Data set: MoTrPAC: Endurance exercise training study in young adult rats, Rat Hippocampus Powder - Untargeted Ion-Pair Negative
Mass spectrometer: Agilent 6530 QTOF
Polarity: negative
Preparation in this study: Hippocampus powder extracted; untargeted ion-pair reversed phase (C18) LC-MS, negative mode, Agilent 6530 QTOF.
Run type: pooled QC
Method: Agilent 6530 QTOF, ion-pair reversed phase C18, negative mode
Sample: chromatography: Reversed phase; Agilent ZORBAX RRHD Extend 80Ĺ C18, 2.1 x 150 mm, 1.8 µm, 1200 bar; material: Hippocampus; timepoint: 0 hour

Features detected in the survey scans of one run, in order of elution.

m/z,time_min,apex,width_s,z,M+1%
1133.015,14.70,5.5e2,6,-,-
526.317,14.72,1.9e3,9,-,-
600.333,14.72,1.6e3,6,-,-
441.254,14.72,1.3e3,6,-,-
529.475,14.72,1.1e3,6,-,-
495.333,14.72,1.1e3,25,-,-
1166.032,14.72,1.1e3,13,-,-
1028.022,14.72,8.9e2,5,-,-
1036.017,14.72,8.5e2,13,-,-
1032.023,14.72,8.1e2,8,-,-
701.292,14.73,1.8e3,6,-,-
485.279,14.73,1.6e3,7,-,-
1044.177,14.73,1.4e3,4,-,-
1123.003,14.73,1.2e3,13,-,-
1163.028,14.73,1.2e3,17,1,96
953.446,14.73,1.1e3,7,-,-
498.306,14.73,9.9e2,13,-,-
1152.031,14.73,9.3e2,12,-,-
1092.032,14.73,9.2e2,7,-,-
1054.031,14.73,8.0e2,5,-,-
472.003,14.73,7.8e2,36,-,-
574.317,14.73,6.3e2,19,-,-
1050.019,14.73,6.2e2,10,-,-
1135.024,14.73,6.1e2,11,-,-
579.305,14.75,1.0e3,5,-,-
868.061,14.75,9.6e2,12,2,100
567.359,14.75,8.0e2,9,-,-
1172.024,14.75,7.8e2,18,-,-
554.007,14.75,7.8e2,34,-,-
914.067,14.75,7.6e2,6,-,-
637.061,14.75,7.0e2,5,-,-
1039.020,14.75,6.9e2,5,-,-
1089.011,14.75,6.5e2,9,-,-
112.986,14.75,6.3e2,7,-,-
731.623,14.77,2.2e3,42,-,-
668.628,14.77,1.3e3,27,-,-
1129.152,14.77,1.0e3,9,-,-
1190.037,14.77,8.4e2,5,-,-
727.644,14.78,1.8e3,24,-,-
728.594,14.78,1.3e3,35,1,46
